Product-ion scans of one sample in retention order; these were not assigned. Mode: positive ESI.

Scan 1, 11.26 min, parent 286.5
• 109.2/101
• 135.2/78
• 137.2/73
• 139.2/89
• 149.3/106
• 151.3/94
• 167.3/71
• 191.3/77
• 193.4/95
• 195.3/999
• 236.4/93
• 254.4/181
• 254.5/70
• 269.4/858

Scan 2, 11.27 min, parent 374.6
• 149.2/45
• 173.5/40
• 229.4/51
• 247.4/115
• 251.4/39
• 265.4/88
• 275.4/999
• 276.4/180
• 290.4/36
• 293.5/159
• 307.5/427
• 308.5/85
• 325.5/69
• 339.6/59

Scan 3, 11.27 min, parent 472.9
• 81.2/32
• 88.2/98
• 107.2/37
• 125.2/49
• 173.5/71
• 229.4/430
• 230.4/44
• 270.5/391
• 271.6/48
• 423.6/51
• 431.6/32
• 455.7/49
• 472.7/67
• 472.9/999

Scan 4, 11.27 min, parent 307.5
• 95.2/109
• 121.2/92
• 123.2/89
• 123.2/87
• 149.2/100
• 191.3/107
• 229.4/101
• 247.4/164
• 257.4/107
• 275.4/798
• 289.5/174
• 289.5/90
• 307.5/999
• 307.5/120

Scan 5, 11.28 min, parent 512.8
• 89.1/726
• 95.1/370
• 107.2/401
• 133.2/716
• 173.5/914
• 270.5/825
• 283.5/593
• 327.5/411
• 445.7/510
• 463.7/647
• 471.7/405
• 477.7/474
• 512.8/402
• 512.9/999

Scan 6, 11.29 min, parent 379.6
• 95.2/168
• 107.2/115
• 119.2/326
• 171.3/118
• 229.3/120
• 287.4/132
• 301.5/146
• 303.5/147
• 329.5/132
• 331.5/164
• 347.5/168
• 363.5/135
• 379.6/999
• 379.6/292

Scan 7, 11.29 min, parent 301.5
• 95.2/83
• 97.2/84
• 107.2/80
• 113.2/76
• 149.3/87
• 167.3/494
• 201.3/84
• 209.4/115
• 219.4/125
• 237.4/272
• 253.4/83
• 255.4/999
• 256.4/68
• 301.6/65

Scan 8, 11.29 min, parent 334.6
• 69.1/449
• 83.2/453
• 111.2/723
• 125.2/228
• 129.2/999
• 143.2/664
• 143.2/398
• 157.2/489
• 165.2/275
• 166.2/201
• 175.3/670
• 189.3/552
• 193.3/264
• 293.5/275

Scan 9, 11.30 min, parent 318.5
• 95.2/38
• 107.2/39
• 113.2/43
• 149.3/46
• 167.3/307
• 191.3/43
• 201.3/59
• 209.4/76
• 219.4/62
• 237.4/207
• 241.4/43
• 255.4/999
• 256.4/99
• 269.4/275

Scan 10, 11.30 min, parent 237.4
• 79.1/278
• 81.2/305
• 83.1/275
• 93.2/222
• 95.2/447
• 97.2/493
• 107.2/273
• 121.2/222
• 125.2/616
• 167.3/508
• 177.3/219
• 201.3/282
• 219.4/292
• 237.4/999

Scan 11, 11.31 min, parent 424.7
• 89.1/278
• 141.2/283
• 163.2/999
• 195.3/318
• 227.4/412
• 315.5/357
• 343.5/243
• 357.5/334
• 375.6/528
• 383.6/338
• 389.6/324
• 389.6/260
• 407.6/457
• 424.7/248

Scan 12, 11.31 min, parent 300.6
• 58.1/129
• 95.2/102
• 97.2/84
• 104.2/182
• 107.2/92
• 149.3/92
• 167.3/475
• 201.3/104
• 209.4/105
• 219.4/119
• 237.4/288
• 255.4/999
• 300.6/921
• 300.7/148

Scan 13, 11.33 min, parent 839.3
• 154.7/60
• 157.3/60
• 173.5/999
• 178.4/66
• 213.3/60
• 246.9/68
• 285.3/74
• 427.3/73
• 440.2/68
• 481.2/61
• 501.3/65
• 540.1/74
• 781.1/78
• 839.2/73

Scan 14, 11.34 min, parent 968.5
• 111.7/53
• 127.4/49
• 129.9/56
• 138.6/65
• 160.1/59
• 173.5/999
• 173.5/135
• 180.3/62
• 190.4/68
• 201.6/79
• 282.7/86
• 297.5/66
• 376.7/75
• 552.1/110

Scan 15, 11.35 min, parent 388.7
• 95.2/134
• 121.2/211
• 167.3/123
• 225.4/125
• 243.4/287
• 261.4/999
• 262.4/175
• 271.4/131
• 275.5/298
• 289.5/327
• 307.5/794
• 308.5/131
• 321.5/240
• 339.6/368

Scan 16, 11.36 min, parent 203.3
• 55.1/58
• 79.1/121
• 81.2/298
• 83.1/230
• 119.2/61
• 121.2/98
• 133.2/45
• 135.2/43
• 147.2/126
• 157.3/31
• 161.3/182
• 170.3/64
• 185.3/50
• 203.3/999

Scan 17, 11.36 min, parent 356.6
• 81.2/144
• 95.2/110
• 109.2/110
• 123.2/113
• 123.2/122
• 140.2/314
• 158.3/999
• 173.5/125
• 176.3/527
• 289.5/96
• 307.5/137
• 338.6/222
• 356.6/560
• 356.7/96

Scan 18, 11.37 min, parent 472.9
• 95.2/82
• 109.2/82
• 123.2/77
• 173.5/95
• 173.5/85
• 229.4/355
• 270.5/583
• 271.6/116
• 423.6/81
• 431.6/98
• 441.7/74
• 454.7/81
• 472.7/229
• 472.9/999

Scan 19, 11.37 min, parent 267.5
• 67.1/104
• 81.2/203
• 93.2/109
• 95.2/233
• 107.2/115
• 109.2/131
• 119.2/128
• 121.2/123
• 133.2/142
• 137.2/168
• 189.4/108
• 235.4/266
• 239.4/197
• 267.5/999

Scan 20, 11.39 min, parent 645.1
• 87.1/78
• 89.1/32
• 95.2/25
• 109.2/21
• 117.2/26
• 121.2/22
• 133.2/31
• 145.2/999
• 146.2/53
• 173.5/41
• 203.3/51
• 595.9/20
• 628.1/40
• 645.1/114

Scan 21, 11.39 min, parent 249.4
• 59.1/155
• 69.1/184
• 85.0/309
• 95.2/160
• 107.2/205
• 133.2/203
• 147.3/200
• 161.3/165
• 163.3/175
• 189.4/211
• 213.4/347
• 231.4/238
• 249.4/159
• 249.4/999

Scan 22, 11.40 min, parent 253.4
• 57.1/421
• 81.2/349
• 95.2/383
• 105.2/258
• 119.2/857
• 133.2/409
• 137.2/383
• 165.3/320
• 175.3/999
• 193.3/270
• 198.3/415
• 203.3/245
• 221.4/734
• 253.4/371

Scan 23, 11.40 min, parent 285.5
• 57.1/192
• 67.1/197
• 69.1/273
• 81.2/198
• 95.2/304
• 109.2/209
• 135.3/185
• 137.2/216
• 189.4/184
• 207.4/218
• 235.4/524
• 236.4/191
• 253.4/521
• 254.5/999

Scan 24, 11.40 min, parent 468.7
• 81.2/336
• 89.1/576
• 133.2/530
• 157.3/517
• 239.4/727
• 283.5/469
• 341.5/409
• 359.5/378
• 387.6/481
• 401.6/405
• 419.6/999
• 419.7/423
• 433.7/373
• 451.7/346

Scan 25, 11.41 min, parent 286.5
• 67.1/53
• 69.1/86
• 81.2/77
• 83.2/55
• 95.2/112
• 97.2/48
• 109.2/103
• 121.2/83
• 135.3/78
• 191.4/96
• 208.4/111
• 209.4/73
• 254.5/999
• 255.5/47

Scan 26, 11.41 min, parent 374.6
• 95.2/448
• 109.2/326
• 119.2/599
• 125.2/314
• 133.2/365
• 137.2/817
• 155.3/362
• 201.3/731
• 265.4/414
• 275.4/617
• 293.5/424
• 307.5/999
• 325.5/312
• 343.6/657

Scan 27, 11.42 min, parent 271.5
• 81.2/108
• 83.2/86
• 93.2/118
• 95.2/175
• 109.2/112
• 119.2/195
• 133.2/104
• 137.2/128
• 175.3/425
• 185.3/131
• 193.4/249
• 203.3/148
• 221.4/279
• 257.4/999

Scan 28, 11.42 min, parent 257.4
• 81.2/250
• 93.2/218
• 95.2/405
• 109.2/281
• 119.2/452
• 133.2/239
• 137.2/278
• 175.3/854
• 185.3/227
• 193.4/457
• 203.3/254
• 221.4/405
• 239.4/395
• 257.4/999

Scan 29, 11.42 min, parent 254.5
• 57.1/207
• 69.1/412
• 81.2/262
• 83.2/242
• 95.2/406
• 109.2/233
• 121.2/247
• 135.3/186
• 191.4/197
• 198.3/999
• 208.4/371
• 236.4/263
• 254.4/564
• 254.5/901

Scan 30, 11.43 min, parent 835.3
• 91.1/85
• 95.2/59
• 97.1/119
• 127.2/123
• 145.2/162
• 163.2/257
• 173.5/132
• 237.8/50
• 239.5/141
• 313.6/999
• 314.6/352
• 314.7/53
• 331.6/768
• 332.6/282

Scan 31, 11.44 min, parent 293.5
• 69.1/135
• 81.2/101
• 93.2/91
• 95.2/161
• 107.2/93
• 109.2/171
• 121.2/106
• 135.3/104
• 159.3/103
• 215.4/93
• 261.4/144
• 275.5/116
• 293.5/999
• 293.5/459

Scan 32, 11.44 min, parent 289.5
• 137.2/269
• 173.3/232
• 173.5/267
• 176.3/383
• 194.4/339
• 222.4/266
• 229.3/304
• 229.4/260
• 240.4/379
• 258.4/999
• 271.4/238
• 289.5/729
• 289.5/235
• 289.6/464

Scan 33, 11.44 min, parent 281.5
• 81.2/240
• 95.2/240
• 107.2/195
• 109.2/244
• 121.2/239
• 147.3/189
• 189.3/270
• 207.3/184
• 221.4/259
• 231.4/204
• 249.4/999
• 281.4/226
• 281.5/222
• 281.5/219

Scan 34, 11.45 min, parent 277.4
• 111.2/118
• 123.2/420
• 137.2/141
• 139.2/454
• 149.2/245
• 171.3/426
• 193.3/193
• 199.3/376
• 217.3/999
• 245.4/417
• 245.4/129
• 249.4/172
• 277.4/144
• 277.5/136

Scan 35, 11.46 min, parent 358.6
• 69.1/177
• 95.2/280
• 109.2/245
• 116.2/220
• 173.5/210
• 239.4/293
• 245.4/199
• 263.5/554
• 276.4/316
• 281.5/410
• 291.5/999
• 309.5/548
• 327.5/259
• 358.7/212

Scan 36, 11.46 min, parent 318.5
• 81.2/297
• 95.2/267
• 107.2/328
• 113.2/386
• 121.2/227
• 127.2/346
• 173.3/267
• 181.3/386
• 191.3/339
• 209.4/591
• 219.4/265
• 237.4/674
• 255.4/999
• 269.4/604

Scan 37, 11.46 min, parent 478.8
• 97.2/92
• 107.2/81
• 125.2/214
• 173.5/62
• 189.3/148
• 203.3/234
• 227.4/194
• 259.4/999
• 260.4/175
• 429.6/85
• 429.7/106
• 443.7/231
• 444.7/84
• 461.7/103

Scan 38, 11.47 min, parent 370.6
• 83.2/822
• 95.2/374
• 107.2/255
• 109.2/270
• 111.2/373
• 117.2/261
• 119.2/270
• 143.2/999
• 261.4/383
• 289.5/328
• 303.5/243
• 321.5/776
• 328.5/447
• 370.6/597

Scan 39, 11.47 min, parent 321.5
• 95.2/198
• 107.2/220
• 109.2/298
• 119.2/202
• 121.2/328
• 123.2/218
• 123.2/277
• 133.2/294
• 149.2/189
• 161.3/197
• 263.5/456
• 291.4/199
• 291.5/999
• 305.5/365

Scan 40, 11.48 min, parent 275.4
• 81.2/158
• 95.2/147
• 111.2/156
• 133.2/136
• 135.2/359
• 145.2/164
• 173.5/173
• 201.3/144
• 215.4/152
• 233.4/390
• 243.4/162
• 275.4/999
• 275.5/247
• 275.6/523

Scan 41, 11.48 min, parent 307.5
• 81.2/156
• 95.1/111
• 95.2/142
• 107.2/100
• 119.2/101
• 121.2/112
• 131.2/98
• 135.2/111
• 231.4/129
• 233.4/385
• 247.4/235
• 275.4/999
• 289.5/99
• 307.5/350

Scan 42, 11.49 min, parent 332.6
• 81.2/154
• 91.1/348
• 95.2/152
• 109.2/102
• 121.2/157
• 187.3/631
• 189.4/96
• 205.4/693
• 206.4/87
• 237.4/601
• 240.5/259
• 251.4/93
• 283.5/116
• 332.7/999

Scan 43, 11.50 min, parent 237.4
• 67.1/503
• 79.1/253
• 81.2/655
• 83.1/508
• 93.2/348
• 95.2/778
• 107.2/287
• 109.2/294
• 111.2/999
• 121.2/388
• 181.3/369
• 187.3/500
• 205.4/266
• 237.4/533

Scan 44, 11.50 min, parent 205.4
• 79.1/124
• 91.1/110
• 93.2/140
• 95.2/109
• 107.2/146
• 119.2/185
• 121.2/210
• 131.2/189
• 145.2/353
• 159.3/115
• 161.3/120
• 187.3/922
• 205.3/156
• 205.4/999

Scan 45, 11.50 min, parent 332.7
• 81.2/201
• 91.1/383
• 95.2/248
• 109.2/145
• 121.2/238
• 187.3/814
• 188.3/141
• 205.4/999
• 206.4/185
• 237.4/735
• 238.4/162
• 240.5/271
• 283.5/163
• 332.7/886

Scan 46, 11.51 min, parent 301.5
• 81.2/119
• 83.1/99
• 95.2/157
• 107.2/82
• 111.2/392
• 121.2/122
• 163.3/175
• 173.3/109
• 181.3/768
• 191.3/87
• 209.4/274
• 219.4/113
• 237.4/909
• 255.4/999

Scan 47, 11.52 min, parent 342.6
• 149.2/394
• 191.3/253
• 201.4/210
• 215.4/107
• 229.4/584
• 247.4/367
• 257.4/241
• 275.4/854
• 276.4/121
• 279.5/999
• 280.5/144
• 293.5/433
• 311.5/184
• 325.5/439

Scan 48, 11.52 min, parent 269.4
• 81.2/178
• 83.1/282
• 93.2/191
• 95.2/265
• 107.2/164
• 111.2/763
• 121.2/200
• 163.3/241
• 173.3/164
• 181.3/991
• 209.4/366
• 219.4/170
• 237.4/999
• 255.4/866

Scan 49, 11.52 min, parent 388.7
• 95.2/51
• 109.2/49
• 121.2/49
• 261.4/171
• 279.5/378
• 280.5/63
• 289.5/369
• 290.5/63
• 293.5/77
• 307.5/999
• 308.5/183
• 321.5/140
• 339.6/79
• 347.5/231

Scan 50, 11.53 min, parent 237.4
• 67.1/667
• 81.2/577
• 83.1/839
• 93.2/481
• 95.2/664
• 97.2/246
• 107.2/322
• 111.2/999
• 121.2/294
• 125.2/243
• 131.2/250
• 145.2/244
• 181.3/317
• 237.4/387

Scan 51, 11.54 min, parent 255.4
• 67.1/147
• 69.1/134
• 81.2/190
• 83.1/263
• 93.2/205
• 95.2/251
• 107.2/144
• 111.2/677
• 121.2/184
• 163.3/242
• 181.3/999
• 209.4/240
• 237.4/549
• 255.4/341

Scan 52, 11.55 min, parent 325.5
• 95.2/208
• 107.2/198
• 137.2/357
• 143.2/241
• 149.2/547
• 201.4/283
• 215.4/222
• 229.4/544
• 247.4/519
• 251.4/246
• 257.4/278
• 275.4/942
• 279.5/999
• 293.5/413

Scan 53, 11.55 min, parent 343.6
• 81.2/577
• 95.2/525
• 109.2/344
• 121.2/415
• 133.2/368
• 275.5/566
• 276.4/602
• 277.5/317
• 279.5/323
• 280.5/759
• 293.5/999
• 294.5/619
• 326.5/466
• 343.5/574

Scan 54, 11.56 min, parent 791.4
• 115.2/135
• 117.2/999
• 173.5/472
• 173.6/102
• 175.3/639
• 176.3/71
• 233.4/312
• 291.5/161
• 295.3/59
• 310.5/59
• 349.6/71
• 373.4/72
• 391.7/61
• 791.4/259

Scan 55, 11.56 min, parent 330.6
• 67.1/192
• 81.2/494
• 95.2/404
• 107.2/150
• 109.2/882
• 121.2/493
• 123.2/311
• 135.3/836
• 139.2/237
• 173.3/155
• 217.4/999
• 235.4/573
• 263.5/351
• 281.5/883

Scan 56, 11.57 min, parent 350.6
• 83.2/126
• 89.1/72
• 95.2/74
• 109.2/60
• 111.2/110
• 117.2/82
• 121.2/74
• 123.2/68
• 139.2/75
• 173.5/67
• 215.3/999
• 216.3/101
• 245.4/157
• 319.5/62

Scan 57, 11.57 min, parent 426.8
• 71.2/329
• 85.2/210
• 89.1/999
• 95.2/69
• 101.2/69
• 130.2/85
• 133.2/537
• 157.3/66
• 173.5/113
• 177.3/166
• 215.4/132
• 283.5/238
• 409.7/720
• 410.7/152

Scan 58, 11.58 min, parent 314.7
• 67.1/357
• 81.2/329
• 95.2/481
• 107.2/201
• 109.2/263
• 121.2/370
• 131.2/179
• 187.3/999
• 189.4/269
• 205.4/682
• 233.4/172
• 237.4/791
• 251.4/261
• 296.6/343

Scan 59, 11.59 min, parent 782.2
• 122.2/68
• 129.2/58
• 161.0/66
• 173.5/999
• 188.3/65
• 197.3/68
• 209.9/76
• 282.4/78
• 296.8/71
• 370.3/105
• 631.9/78
• 634.6/86
• 782.1/215
• 782.2/142

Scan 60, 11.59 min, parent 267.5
• 57.1/209
• 67.1/148
• 81.2/244
• 93.2/133
• 95.2/386
• 107.2/156
• 109.2/240
• 119.2/123
• 121.2/147
• 189.4/142
• 207.4/180
• 235.4/530
• 239.4/599
• 267.5/999

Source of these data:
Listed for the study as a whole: Synechococcus, environmental samples
MS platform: Orbitrap ID-X
Material: marine dissolved organic matter
Extract: PPL solid-phase extraction
Method: Orbitrap ID-X, positive mode, MS2
Project: DOM Interlab-LCMS 2021 - lab13
